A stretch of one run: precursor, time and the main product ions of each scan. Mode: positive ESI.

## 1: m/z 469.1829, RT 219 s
469.1816, 100
245.0780, 4
451.1755, 2
441.2191, 2
423.0511, 2
215.0311, 1
247.0943, 1
149.0593, 1
331.0567, 1
205.0855, 1
187.0742, 1
135.0441, 1
243.0638, 1
246.0819, 1
163.0733, 1
269.0340, 1
306.1135, 1
265.1058, 1
347.0505, 1
244.0665, 1
247.0582, 1
272.1028, 1
451.0490, 1

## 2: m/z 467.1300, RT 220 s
215.0311, 100
467.1272, 96
243.0617, 93
379.1557, 65
247.0573, 43
317.0989, 38
245.0772, 37
244.0911, 35
229.0467, 28
149.0594, 22
380.1592, 21
243.0868, 21
165.0879, 18
378.1520, 17
406.1786, 16
245.0982, 12
448.1429, 11
449.1153, 10
246.0809, 10
449.1578, 10
285.0714, 10
205.0855, 9
244.0645, 9
187.0751, 8
147.0438, 8
216.0347, 8
379.1142, 7
219.0646, 6
166.0926, 6
151.0723, 6
393.1314, 6
407.1832, 5
227.0667, 4
161.0590, 4
163.0723, 4
135.0434, 4

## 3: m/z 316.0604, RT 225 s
163.0723, 100
142.0294, 19
177.0879, 18
316.0606, 17
239.1246, 14
209.1141, 8
164.0768, 7
207.0985, 6
197.0204, 3

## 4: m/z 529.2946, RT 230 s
207.0985, 100
177.0879, 86
195.0985, 55
283.1507, 46
165.0880, 46
163.0723, 31
239.1245, 31
253.1402, 13
223.1296, 11
301.1617, 11
269.1349, 11
151.0723, 11
208.1021, 10
225.1089, 9
183.0986, 8
178.0920, 8
209.1144, 7
153.0878, 7
433.2162, 7
315.1766, 7
237.1092, 7
271.1513, 7
284.1544, 6
357.1629, 5
227.1244, 5
196.1018, 5
241.1411, 4
179.1041, 4

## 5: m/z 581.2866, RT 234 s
337.1586, 100
249.1066, 58
519.2501, 46
551.2765, 37
325.1586, 21
293.1327, 20
261.1065, 18
217.0804, 17
487.2237, 13
205.0806, 10
338.1611, 8
237.1066, 6
520.2521, 6
552.2786, 5
369.1851, 4
250.1095, 3

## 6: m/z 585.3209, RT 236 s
165.0880, 100
195.0986, 99
177.0879, 30
207.0985, 29
283.1506, 19
271.1508, 5
301.1614, 5
289.1605, 4
241.1404, 3

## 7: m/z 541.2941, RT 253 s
207.0985, 100
177.0879, 89
283.1507, 52
195.0985, 19
301.1612, 16
165.0880, 14
287.0882, 5
253.1404, 5
208.1019, 4
205.0856, 3
321.0639, 3
269.1347, 3
284.1532, 3
227.1244, 3

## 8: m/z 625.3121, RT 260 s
249.1065, 100
337.1586, 94
563.2755, 92
217.0805, 36
595.3021, 36
369.1846, 34
367.1690, 29
261.1065, 25
293.1328, 16
564.2782, 14
399.1953, 14
531.2502, 13
625.3132, 11
338.1619, 7
207.0986, 7
596.3041, 5
250.1092, 5
279.1170, 5
177.0882, 4

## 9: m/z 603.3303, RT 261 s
207.0985, 100
177.0880, 75
283.1509, 54
301.1612, 21
163.0724, 20
239.1246, 13
195.0987, 13
269.1350, 10
225.1089, 9
165.0881, 8
215.1273, 8
315.1765, 8
149.0596, 8
223.0748, 8
253.1401, 7
187.0753, 7
337.1597, 6
205.0856, 5
241.0859, 5
284.1534, 4
195.0800, 4
203.0700, 4

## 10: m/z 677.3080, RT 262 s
413.2109, 100
287.0883, 12
414.2137, 11

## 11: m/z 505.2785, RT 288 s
505.2726, 100
469.2573, 79
487.2664, 75
159.0650, 74
109.1010, 68
99.0438, 60
121.1009, 58
81.0697, 47
95.0854, 47
451.2466, 43
107.0854, 40
173.0958, 37
99.0803, 37
147.1167, 36
145.1009, 35
133.1008, 35
123.1165, 34
187.0750, 32
159.1163, 31
93.0697, 30
161.0957, 30
135.0438, 30
119.0852, 30
95.0490, 29
121.0646, 29
275.2003, 29
155.1061, 29
69.0699, 29
137.0961, 27
83.0853, 26
175.1112, 26
173.1318, 26
303.1953, 25
105.0696, 25
111.0802, 24
147.0801, 23

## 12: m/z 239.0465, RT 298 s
198.1120, 100
239.0464, 23
153.0906, 11
178.1222, 11
181.0855, 6
221.0358, 5
199.1153, 5
142.0496, 4
125.0230, 4
179.0254, 3
139.0387, 3
125.0594, 3
169.0046, 3
180.1014, 3

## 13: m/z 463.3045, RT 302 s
445.2934, 100
267.1737, 69
85.0646, 66
463.3086, 61
113.0594, 59
285.1843, 47
409.2724, 40
297.2204, 32
387.2521, 32
427.2827, 31
391.2618, 21
191.1062, 18
95.0853, 17
249.1632, 17
303.1940, 17
446.2976, 17
67.0543, 16
95.0490, 16
279.2100, 14
351.2310, 13
225.1634, 11
183.0412, 11
81.0697, 10
284.1724, 10
444.2804, 10
157.1007, 9
283.1683, 9
145.1008, 9
173.0957, 9
121.1010, 9
123.0803, 9
161.0956, 9
265.1584, 9
107.0853, 8
143.0852, 8
268.1776, 8

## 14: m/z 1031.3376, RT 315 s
547.1335, 100
420.0700, 45
360.0491, 34
300.0282, 11
548.1366, 10
342.0381, 6
208.0024, 6
250.0129, 5
393.0595, 5
333.0381, 4
378.0596, 4
273.0167, 4
282.0178, 4
232.9862, 4
460.1011, 3
318.0383, 3
421.0731, 3
293.0074, 3

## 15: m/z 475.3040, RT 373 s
69.0699, 100
81.0698, 72
83.0853, 69
95.0854, 69
475.3085, 63
149.0595, 50
457.2935, 48
57.0701, 41
107.0853, 40
71.0855, 39
93.0697, 38
439.2837, 38
313.2730, 37
109.1010, 36
147.1167, 35
97.0645, 34
67.0542, 34
123.1166, 31
121.1009, 30
133.1008, 30
119.0853, 27
135.1167, 27
71.0490, 25
159.1163, 25
203.1059, 25
135.0438, 24
161.1325, 23
198.1121, 23
272.2083, 22
97.1009, 22
109.0646, 21
105.0698, 21
139.0390, 21
95.0490, 21
145.1009, 21
191.1067, 21

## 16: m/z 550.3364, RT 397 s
149.0594, 100
221.0803, 55
167.0674, 5
150.0627, 4
347.2186, 4
222.0834, 3

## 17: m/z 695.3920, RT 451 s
187.0750, 100
323.2573, 17
159.0801, 11
509.3251, 8
335.2571, 7
188.0785, 6

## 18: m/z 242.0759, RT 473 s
200.1176, 100
169.0048, 68
199.1156, 25
171.0018, 21
167.0253, 20
178.9592, 15
201.9756, 14
201.1201, 13
170.0085, 10
242.0773, 10
155.0961, 7
195.0567, 7
114.9561, 6
160.0878, 5
95.0852, 5
132.9664, 5
121.1008, 5
183.0906, 5
205.0414, 4
154.0940, 4
69.0698, 4
132.0567, 4
218.9828, 4

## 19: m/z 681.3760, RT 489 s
681.3740, 100
377.1745, 53
327.1921, 18
376.1664, 13
465.1305, 10
378.1780, 6
609.2591, 6
610.2637, 5
210.1483, 5
466.1333, 5
301.1773, 4
412.1558, 3
100.1118, 3
403.1900, 2
438.1445, 2
228.1589, 2
328.1949, 2
413.1586, 2
638.2935, 2
421.1404, 2
637.2913, 2

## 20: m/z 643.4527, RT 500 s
331.2236, 100
335.2184, 78
643.4528, 35
332.2270, 10
336.2219, 8
317.2079, 7
89.0595, 5

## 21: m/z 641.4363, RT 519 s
333.2026, 100
641.4366, 30
315.1921, 25
331.2234, 23
334.2058, 9

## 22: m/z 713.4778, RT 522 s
177.0880, 100
207.0985, 69
283.1505, 23
573.3756, 9
649.4246, 7
617.3995, 7
253.1406, 6
541.3478, 6
352.1748, 5
334.1646, 4
81.0698, 4
178.0921, 4
585.3734, 4
95.0854, 4
681.4505, 3
208.1017, 3

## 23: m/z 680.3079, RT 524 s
465.1309, 100
609.2595, 78
680.3074, 36
412.1556, 33
637.2925, 25
438.1422, 19
610.2623, 18
177.0879, 16
364.0713, 12
421.1410, 12
440.1883, 12
466.1326, 12
207.0988, 10
288.0529, 9
453.1833, 9
442.2016, 9
336.0744, 8
147.1166, 8
70.0111, 7
391.0547, 7
448.1284, 7
447.1170, 7
95.0854, 6
270.0417, 6
485.2223, 6
463.1523, 6
189.1275, 5
512.2070, 5
341.0920, 5
483.2106, 5
152.1068, 5
121.1011, 5
109.1012, 5
59.0493, 4
175.1485, 4
638.2958, 4

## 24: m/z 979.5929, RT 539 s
979.5926, 100
699.3531, 47
537.3022, 38
700.3563, 8
817.5403, 6
538.3057, 5
365.1042, 5
306.2782, 5
421.1307, 3
347.0938, 2
203.0521, 2
259.0783, 2
818.5445, 2

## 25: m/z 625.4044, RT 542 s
333.2027, 100
625.4053, 63
315.1922, 25
334.2062, 9

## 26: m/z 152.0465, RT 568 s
111.0199, 100
88.0040, 36
112.0175, 28
97.0093, 15
89.0017, 10
115.9637, 8
100.0140, 6
133.9743, 5
138.9797, 5
98.0070, 4
78.9986, 4

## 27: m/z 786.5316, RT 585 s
184.0729, 100
333.0959, 30
315.0854, 22
445.2207, 20
389.1584, 18
185.0765, 15
379.1014, 15
435.1636, 14
287.0906, 14
269.0803, 13
86.0962, 10
351.1064, 10
371.1477, 10
343.1531, 9
241.0851, 8
519.2943, 8
305.1010, 6
463.2305, 6
289.1064, 6
361.0913, 5
124.9995, 5
565.2985, 5
317.1010, 4
259.0958, 4
181.0489, 4
509.2375, 4
315.1584, 4
297.0753, 4
271.0958, 3
186.0775, 3
243.1012, 3
407.1692, 3
361.1622, 3
446.2231, 3
334.0990, 3
213.0904, 3

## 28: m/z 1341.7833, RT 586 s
912.4916, 100
484.2133, 87
412.1560, 69
841.4409, 60
501.2164, 53
894.4808, 52
502.2232, 52
525.2398, 37
430.1666, 37
869.4722, 29
823.4316, 26
913.4934, 24
697.3105, 24
483.2061, 21
769.3826, 20
440.1875, 17
465.1310, 17
842.4426, 17
410.1386, 15
609.2972, 15
485.2185, 14
895.4854, 13
607.2435, 12
596.2524, 12
412.2807, 11
453.1835, 11
851.4614, 11
466.2048, 10
428.1497, 9
797.4185, 9
408.1247, 9
413.1598, 8
876.4686, 8
482.2005, 8
650.3246, 7
870.4752, 7

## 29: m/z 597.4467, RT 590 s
319.2235, 100
597.4440, 55
317.2082, 19
81.0709, 9
320.2267, 9
282.1335, 8
95.0865, 8
264.1226, 7
67.0553, 6
93.0699, 5
121.1012, 4
192.1381, 4
107.0866, 4
69.0709, 4
109.1024, 3

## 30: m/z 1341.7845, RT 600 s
912.4915, 100
484.2133, 76
841.4406, 58
412.1562, 57
894.4808, 53
501.2167, 47
502.2235, 44
430.1671, 30
525.2397, 27
913.4944, 26
869.4714, 25
823.4321, 24
483.2060, 17
697.3120, 17
769.3839, 16
410.1388, 14
895.4835, 14
842.4443, 13
465.1324, 13
485.2192, 12
440.1876, 12
609.2974, 11
876.4687, 10
607.2451, 10
453.1832, 9
412.2802, 9
466.2022, 9
428.1495, 8
851.4575, 8
482.2007, 7
596.2517, 7
413.1614, 7
870.4727, 7
797.4170, 7
408.1247, 6
442.2034, 5

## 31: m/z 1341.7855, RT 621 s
912.4913, 100
484.2131, 97
412.1558, 73
502.2226, 69
841.4410, 67
501.2162, 64
913.4941, 64
894.4803, 53
525.2399, 42
842.4437, 40
430.1664, 37
485.2176, 34
895.4827, 33
869.4728, 29
697.3111, 23
823.4305, 23
483.2056, 22
413.1592, 20
769.3840, 18
410.1400, 18
465.1314, 18
440.1880, 18
503.2276, 17
870.4753, 17
609.2984, 14
453.1836, 13
412.2805, 12
526.2434, 12
824.4343, 12
596.2513, 12
607.2431, 11
428.1498, 11
770.3868, 11
797.4167, 10
408.1241, 9
876.4678, 9

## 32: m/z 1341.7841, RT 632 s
912.4916, 100
484.2133, 72
841.4409, 63
501.2164, 54
894.4803, 51
412.1561, 51
502.2235, 46
525.2401, 31
430.1665, 31
869.4731, 29
823.4314, 24
913.4951, 21
697.3112, 20
483.2065, 19
769.3837, 18
410.1399, 13
485.2201, 13
609.2980, 13
440.1881, 13
842.4435, 12
465.1314, 12
895.4844, 10
607.2437, 10
596.2547, 10
876.4692, 9
412.2816, 9
797.4170, 8
851.4594, 8
453.1838, 8
482.2033, 7
466.2025, 7
428.1497, 7
413.1592, 7
679.2997, 7
408.1250, 7
650.3239, 6

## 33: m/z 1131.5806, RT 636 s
912.4912, 100
1131.5765, 91
484.2131, 78
412.1559, 64
841.4406, 52
502.2237, 47
525.2396, 31
465.1303, 25
430.1664, 23
769.3824, 23
501.2149, 23
697.3110, 21
913.4956, 21
869.4717, 17
609.2643, 15
440.1869, 14
410.1398, 13
453.1825, 13
823.4329, 11
485.2200, 11
412.2812, 11
842.4435, 11
607.2471, 11
483.2051, 11
894.4807, 9
236.0888, 9
680.3115, 8
408.1233, 7
637.2888, 7
679.2967, 7
163.0232, 7
428.1489, 7
596.2549, 7
413.1608, 6
851.4572, 6
625.2555, 6

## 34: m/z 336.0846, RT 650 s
229.9590, 100
238.9954, 37
313.0686, 36
336.0846, 34
295.0583, 20
233.9906, 13
280.0235, 11
257.0059, 9
187.9850, 8
211.0010, 8
169.9741, 4
257.0811, 3
290.0536, 3
229.9359, 3
215.9805, 3
163.1113, 3

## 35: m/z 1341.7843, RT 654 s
912.4918, 100
484.2134, 90
841.4406, 70
412.1562, 67
501.2163, 62
502.2238, 55
894.4806, 50
525.2402, 45
430.1665, 39
869.4741, 33
697.3113, 27
823.4313, 27
913.4941, 25
483.2065, 24
769.3842, 24
465.1310, 17
609.2993, 17
842.4439, 16
410.1402, 15
440.1877, 15
596.2527, 14
485.2198, 14
607.2439, 13
412.2817, 13
895.4841, 12
851.4579, 11
797.4139, 11
453.1839, 11
413.1613, 10
428.1502, 10
466.2031, 9
876.4683, 9
679.3013, 9
482.2014, 8
503.2272, 8
870.4773, 8

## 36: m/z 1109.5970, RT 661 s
609.2583, 100
465.1306, 95
680.3079, 85
412.1564, 73
501.2163, 64
894.4797, 60
912.4921, 52
484.2130, 39
637.2914, 30
430.1668, 28
483.2071, 27
502.2213, 27
841.4403, 22
440.1896, 19
410.1406, 18
823.4279, 17
525.2407, 16
895.4774, 15
453.1817, 15
610.2620, 14
607.2477, 13
421.1418, 13
438.1444, 13
662.2985, 13
913.4914, 13
681.3126, 13
236.0890, 12
485.2200, 12
442.2039, 11
652.3151, 11
364.0710, 10
596.2516, 10
448.1274, 10
868.4644, 10
413.1595, 9
466.1336, 9

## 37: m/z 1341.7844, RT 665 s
484.2132, 100
912.4922, 83
412.1560, 76
502.2229, 72
501.2159, 64
841.4417, 59
913.4937, 57
525.2397, 43
894.4792, 41
430.1667, 40
842.4448, 35
485.2193, 31
869.4726, 29
895.4825, 29
483.2054, 24
410.1401, 23
823.4318, 22
697.3104, 21
769.3843, 19
465.1312, 16
413.1604, 16
503.2292, 16
870.4746, 16
609.2984, 15
440.1889, 15
824.4312, 14
770.3860, 14
526.2433, 14
607.2454, 13
453.1830, 13
412.2813, 13
428.1502, 12
596.2516, 11
797.4139, 11
679.3012, 10
408.1237, 10

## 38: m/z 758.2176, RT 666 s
299.0610, 100
91.0572, 56
167.0550, 51
359.0275, 41
239.0944, 31
225.0426, 22
114.0732, 21
344.9755, 18
355.0692, 17
73.0467, 17
149.0445, 14
300.0615, 14
415.0345, 13
281.0501, 10
285.0093, 10
429.0874, 9
184.0728, 9
221.0833, 8
190.0712, 7
360.0275, 7
503.1081, 6
322.0772, 6
342.9958, 5
283.0303, 5
504.1080, 4
341.0158, 4
168.0558, 4
367.9907, 4
226.0420, 3
416.0349, 3
382.0426, 3
345.9759, 3

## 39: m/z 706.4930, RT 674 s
495.2649, 100
439.2021, 49
551.3277, 47
607.3896, 37
663.4518, 30
496.2682, 21
383.1397, 21
552.3311, 12
608.3929, 10
440.2056, 9
664.4554, 9
57.0701, 8
327.0767, 5
384.1434, 3

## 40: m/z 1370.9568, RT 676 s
495.2646, 100
663.4514, 71
551.3273, 47
439.2019, 46
607.3892, 42
664.4548, 28
496.2681, 26
383.1394, 14
552.3309, 14
608.3930, 14
440.2053, 11
708.5081, 11
665.4574, 5
384.1435, 3

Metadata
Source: Alternaria
Acquired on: Q Exactive
Run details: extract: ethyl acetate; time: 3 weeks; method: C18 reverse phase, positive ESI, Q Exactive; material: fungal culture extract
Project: Chemical and Genetic Fungal Diversity
Keywords: LCMS, ALTERNARIA
Accession: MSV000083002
